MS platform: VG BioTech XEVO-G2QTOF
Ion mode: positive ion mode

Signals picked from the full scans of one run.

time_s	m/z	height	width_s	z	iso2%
3	145.953	1.6e2	2	-	-
4	182.985	4.4e2	2	-	-
5	113.961	2.2e2	3	-	-
6	171.994	1.8e2	5	-	-
6	153.128	1.3e2	6	-	-
8	117.933	1.8e2	2	-	-
8	184.987	1.5e2	7	-	-
9	97.968	2.2e2	16	-	-
10	143.958	2.9e2	5	-	-
10	154.970	1.3e2	3	-	-
10	163.944	1.7e2	5	-	-
12	135.948	2.8e2	3	-	-
12	147.931	2.0e2	2	-	-
13	96.959	1.7e2	6	-	-
13	154.964	2.0e2	2	-	-
13	96.961	2.5e2	4	-	-
13	142.959	2.2e2	6	-	-
14	184.983	2.1e2	4	-	-
14	182.964	1.5e2	2	-	-
15	142.962	2.1e2	4	-	-
15	117.936	1.7e2	2	-	-
15	107.950	1.4e2	4	-	-
16	118.941	2.9e2	2	-	-
16	135.944	5.2e2	11	-	-
17	184.986	2.5e2	2	-	-
17	145.927	2.1e2	3	-	-
18	182.985	4.7e2	10	-	-
18	159.968	4.2e2	3	-	-
18	163.940	3.0e2	4	-	-
18	107.952	2.0e2	4	-	-
18	143.954	1.6e2	2	-	-
18	145.956	1.6e2	5	-	-
19	159.978	1.8e2	3	-	-
19	171.993	1.7e2	3	-	-
19	154.963	1.6e2	3	-	-
19	187.964	1.3e2	4	-	-
19	184.983	2.0e2	4	-	-
19	143.964	1.6e2	4	-	-
19	139.962	2.4e2	6	-	-
21	113.963	3.6e2	11	-	-
21	159.964	2.8e2	3	-	-
21	258.886	1.6e2	4	-	-
21	182.983	3.0e2	3	-	-
22	118.945	1.8e2	5	-	-
23	159.967	3.7e2	13	-	-
23	140.996	1.5e2	2	-	-
23	153.128	1.3e2	4	-	-
24	117.934	2.2e2	6	-	-
24	145.928	2.1e2	6	-	-
24	171.992	1.3e2	2	-	-
24	163.941	2.8e2	5	-	-
24	186.956	7.4e2	24	-	-
25	143.958	3.0e2	7	-	-
25	184.982	2.5e2	2	-	-
26	154.966	1.8e2	3	-	-
26	96.957	1.4e2	2	-	-
27	182.985	4.2e2	17	-	-
28	163.940	3.4e2	2	-	-
28	156.964	1.6e2	5	-	-
30	169.976	1.8e2	3	-	-
30	142.956	1.7e2	3	-	-
31	182.961	2.0e2	6	-	-
31	145.952	1.3e2	2	-	-
32	107.949	1.5e2	3	-	-
32	186.982	1.6e2	5	-	-
33	184.986	2.4e2	3	-	-
33	97.967	2.4e2	1	-	-
33	112.955	1.4e2	4	-	-
34	184.980	2.0e2	3	-	-
34	145.928	1.8e2	3	-	-
34	156.966	1.8e2	2	-	-
35	135.945	4.8e2	21	-	-
35	159.971	1.9e2	2	-	-
35	154.967	1.3e2	5	-	-
36	139.962	2.3e2	9	-	-
36	184.985	1.4e2	2	-	-
36	182.958	1.2e2	2	-	-
36	145.928	2.2e2	5	-	-
37	171.992	1.5e2	6	-	-
37	107.952	1.5e2	1	-	-
37	128.972	1.4e2	3	-	-
40	147.931	1.4e2	6	-	-
40	147.927	1.4e2	1	-	-
41	142.961	2.4e2	3	-	-
41	156.965	1.9e2	2	-	-
41	117.935	3.0e2	2	-	-
41	143.957	2.7e2	5	-	-
41	128.946	1.8e2	2	-	-
41	97.968	1.4e2	2	-	-
41	146.933	1.3e2	2	-	-
42	97.964	1.3e2	2	-	-
44	94.045	7.7e2	6	-	-
44	95.043	2.7e2	4	-	-
45	68.981	7.9e2	5	-	-
45	496.910	5.6e2	3	-	-
45	386.930	3.6e2	3	-	-
45	87.992	3.3e2	4	-	-
45	123.041	2.6e2	3	-	-
45	160.992	2.2e2	4	-	-
45	100.025	2.0e2	4	-	-
45	614.874	1.6e2	8	-	-
45	74.030	1.4e2	4	-	-
46	149.953	8.1e2	4	-	-
51	87.055	8.9e2	6	-	-
51	170.092	4.2e2	9	-	-
51	158.080	1.8e2	7	-	-
53	475.177	6.6e2	7	-	-
55	115.039	2.9e2	13	-	-
55	97.027	2.3e2	11	-	-
56	146.080	5.7e2	4	-	-
56	150.077	5.5e2	17	-	-
56	160.097	5.4e2	12	-	-
56	69.034	5.2e2	6	-	-
56	83.049	4.1e2	4	-	-
56	353.071	3.0e2	8	-	-
56	186.078	2.6e2	8	-	-
56	365.093	1.6e2	11	-	-
58	127.039	7.6e2	8	-	-
58	274.102	6.1e2	5	-	-
58	163.061	5.8e2	7	-	-
58	145.048	5.6e2	10	-	-
58	85.029	5.3e2	11	-	-
58	332.139	5.2e2	4	-	-
58	408.159	5.0e2	7	-	-
58	130.122	4.9e2	5	-	-
58	173.092	4.7e2	6	-	-
58	497.085	4.5e2	8	-	-
58	114.055	4.3e2	5	-	-
58	414.049	4.3e2	6	-	-
58	128.070	3.6e2	6	-	-
58	325.103	3.0e2	7	-	-
58	172.096	2.8e2	5	-	-
58	294.001	2.8e2	11	-	-
58	332.128	2.3e2	4	-	-
58	365.109	2.0e2	10	-	-
58	275.996	1.4e2	10	-	-
59	152.056	3.6e2	9	-	-
59	382.180	3.3e2	5	-	-
59	578.113	2.9e2	7	-	-
59	613.176	1.7e2	7	-	-
59	344.111	1.4e2	7	-	-
60	142.123	9.0e2	13	-	-
60	605.015	4.4e2	9	-	-
60	442.964	2.3e2	7	-	-
60	307.080	1.9e2	10	-	-
60	260.076	1.9e2	7	-	-
60	576.106	1.6e2	8	-	-
60	437.167	1.4e2	9	-	-
61	216.965	2.0e2	6	-	-
61	650.100	1.3e2	6	-	-
63	277.032	4.5e2	9	-	-
63	129.050	2.3e2	4	-	-
63	414.989	1.8e2	5	-	-
63	113.964	1.3e2	5	-	-
65	172.061	6.5e2	7	-	-
65	405.008	6.5e2	15	-	-
65	143.033	3.2e2	10	-	-
65	89.023	2.0e2	5	-	-
65	97.030	1.6e2	7	-	-
66	205.946	3.3e2	6	-	-
66	128.035	3.2e2	7	-	-
66	146.043	2.3e2	8	-	-
66	322.974	2.0e2	4	-	-
66	277.974	5.4e2	4	-	-
66	205.953	4.4e2	8	-	-
66	293.996	1.3e2	4	-	-
67	277.937	3.7e2	5	-	-
67	189.037	3.1e2	16	-	-
67	347.139	1.7e2	7	-	-
67	229.978	1.5e2	4	-	-
67	125.071	2.1e2	4	-	-
67	304.156	1.7e2	5	-	-
67	301.050	1.4e2	3	-	-
68	150.057	2.0e2	7	-	-
68	247.097	1.9e2	6	-	-
68	143.088	1.6e2	6	-	-
68	174.052	2.6e2	7	-	-
68	206.099	1.8e2	8	-	-
69	158.960	3.2e2	5	-	-
69	379.176	3.0e2	7	-	-
69	277.028	2.0e2	8	-	-
69	233.981	1.9e2	8	-	-
69	303.068	1.8e2	6	-	-
69	128.951	2.2e2	9	-	-
69	204.089	1.8e2	13	-	-
69	233.988	1.3e2	10	-	-
71	335.978	3.5e2	5	-	-
71	202.951	3.3e2	9	-	-
71	115.041	2.6e2	5	-	-
71	305.970	1.9e2	12	-	-
71	247.103	1.5e2	6	-	-
72	72.081	7.0e2	5	-	-
72	158.962	4.1e2	6	-	-
72	128.071	3.8e2	5	-	-
72	136.062	1.4e2	9	-	-
72	175.083	1.3e2	7	-	-
72	381.186	3.2e2	4	-	-
72	146.080	2.8e2	9	-	-
72	437.174	2.4e2	2	-	-
72	130.966	1.9e2	16	-	-
